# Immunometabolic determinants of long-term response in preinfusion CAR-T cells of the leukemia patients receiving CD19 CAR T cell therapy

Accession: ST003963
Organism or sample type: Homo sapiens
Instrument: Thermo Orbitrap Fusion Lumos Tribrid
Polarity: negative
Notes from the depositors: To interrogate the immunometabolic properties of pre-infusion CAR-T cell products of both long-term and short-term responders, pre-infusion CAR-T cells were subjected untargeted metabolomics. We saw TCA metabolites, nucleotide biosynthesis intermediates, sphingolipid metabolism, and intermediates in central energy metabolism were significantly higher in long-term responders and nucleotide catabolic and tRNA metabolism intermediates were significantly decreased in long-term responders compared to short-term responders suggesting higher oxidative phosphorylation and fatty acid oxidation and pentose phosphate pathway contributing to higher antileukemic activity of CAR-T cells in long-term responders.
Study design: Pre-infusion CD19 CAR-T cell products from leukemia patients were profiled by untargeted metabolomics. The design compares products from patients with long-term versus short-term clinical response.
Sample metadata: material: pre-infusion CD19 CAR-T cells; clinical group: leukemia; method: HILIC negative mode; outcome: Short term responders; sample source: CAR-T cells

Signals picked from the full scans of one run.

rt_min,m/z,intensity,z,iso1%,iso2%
1.19,144.0666,5.5e4,-,-,-
1.19,172.0618,4.6e4,-,-,-
1.19,270.9768,4.3e4,-,-,-
1.19,460.7637,3.8e4,-,-,-
1.19,204.9722,3.2e4,-,-,-
1.19,154.0258,3.0e4,-,-,-
1.20,72.9931,3.0e5,-,-,-
1.20,154.9474,1.7e5,-,-,-
1.20,233.9242,1.5e5,-,-,-
1.20,116.9322,8.6e4,-,-,-
1.20,136.9912,8.4e4,-,-,-
1.20,118.0298,7.1e4,-,-,-
1.20,246.9401,6.4e4,-,-,-
1.20,203.0012,5.3e4,-,-,-
1.20,152.9863,3.5e4,-,-,-
1.20,180.0417,3.0e4,-,-,-
1.20,211.0094,3.0e4,-,-,-
1.21,169.0174,1.5e5,-,-,-
1.21,201.6833,1.4e5,-,-,-
1.21,221.0306,1.2e5,-,-,-
1.21,202.0381,1.0e5,-,-,-
1.21,257.9606,7.9e4,-,-,-
1.21,258.9578,7.5e4,-,-,-
1.21,202.0452,6.4e4,-,-,-
1.21,135.9498,6.0e4,-,-,-
1.21,314.9280,4.7e4,-,-,-
1.21,88.0148,4.4e4,-,-,-
1.21,137.0275,3.6e4,-,-,-
1.21,254.9612,3.4e4,-,-,-
1.21,310.1407,3.3e4,-,-,-
1.21,199.0213,3.2e4,-,-,-
1.21,205.2073,2.9e4,-,-,-
1.21,180.0376,2.8e4,-,-,-
1.22,156.0013,7.3e4,-,-,-
1.22,293.0030,4.3e4,-,-,-
1.22,334.9385,5.4e4,-,-,-
1.22,80.9743,4.4e4,-,-,-
1.23,101.0244,2.6e5,-,-,-
1.23,234.9215,1.1e5,-,-,-
1.23,310.9021,9.1e4,-,-,-
1.23,174.9545,5.2e4,-,-,-
1.23,208.9345,4.1e4,-,-,-
1.23,197.9940,3.3e4,-,-,-
1.24,292.8914,1.7e5,-,-,-
1.24,292.9458,1.2e5,-,-,-
1.24,280.9974,7.2e4,-,-,-
1.24,316.9821,6.9e4,-,-,-
1.25,114.9341,2.5e5,-,-,-
1.25,96.9601,1.5e5,-,-,-
1.25,138.9408,7.6e4,-,-,-
1.25,293.8909,3.4e4,-,-,-
1.26,112.9885,1.3e5,-,-,-
1.26,116.0099,7.6e4,-,-,-
1.27,118.9269,1.5e5,-,-,-
1.27,158.9118,1.4e5,-,-,-
1.27,126.9873,2.8e4,-,-,-
1.28,160.9115,1.5e5,-,-,-
1.28,409.1086,3.7e4,-,-,-
1.30,116.9233,3.7e4,-,-,-
1.31,202.0583,1.3e5,-,-,-
1.31,139.9989,3.8e4,-,-,-
1.32,94.9806,2.8e5,-,-,-
1.32,158.9452,4.4e4,-,-,-
1.32,202.4762,4.2e4,-,-,-
1.32,94.0047,3.7e4,-,-,-
1.32,88.0150,3.5e4,-,-,-
1.32,158.9467,3.0e4,-,-,-
1.33,199.0076,2.4e5,1,8,-
1.33,185.0278,3.4e4,-,-,-
1.34,207.0117,2.5e5,-,-,-
1.34,287.9791,6.9e4,-,-,-
1.36,135.9709,3.7e4,-,-,-
1.37,79.9573,3.2e4,-,-,-
1.38,213.0555,2.4e5,1,15,-
1.38,208.0149,2.9e4,-,-,-
1.40,115.0036,3.1e5,-,-,-
1.40,112.9828,6.1e4,-,-,-
1.40,116.9255,2.9e4,-,-,-
1.41,112.9892,1.7e5,-,-,-
1.41,135.9497,6.4e4,-,-,-
1.42,129.0193,3.0e5,-,-,-
1.43,202.0540,8.1e4,-,-,-
1.43,125.9289,5.1e4,-,-,-
1.43,159.9192,3.3e4,-,-,-
1.44,245.9836,9.8e4,-,-,-
1.44,118.0047,6.5e4,-,-,-
1.44,83.0502,4.2e4,-,-,-
1.45,356.1717,7.4e4,-,-,-
1.45,153.9816,4.4e4,-,-,-
1.45,249.9765,3.8e4,-,-,-
1.45,202.1194,3.5e4,-,-,-
1.45,272.8831,2.9e4,-,-,-
1.46,236.1053,2.4e5,1,14,-
1.46,221.1546,2.0e5,1,14,-
1.46,202.0471,7.3e4,-,-,-
1.46,162.9138,6.2e4,-,-,-
1.46,220.1468,6.1e4,-,-,-
1.46,216.8537,6.0e4,-,-,-
1.46,156.9985,4.7e4,-,-,-
1.46,172.1060,3.2e4,-,-,-
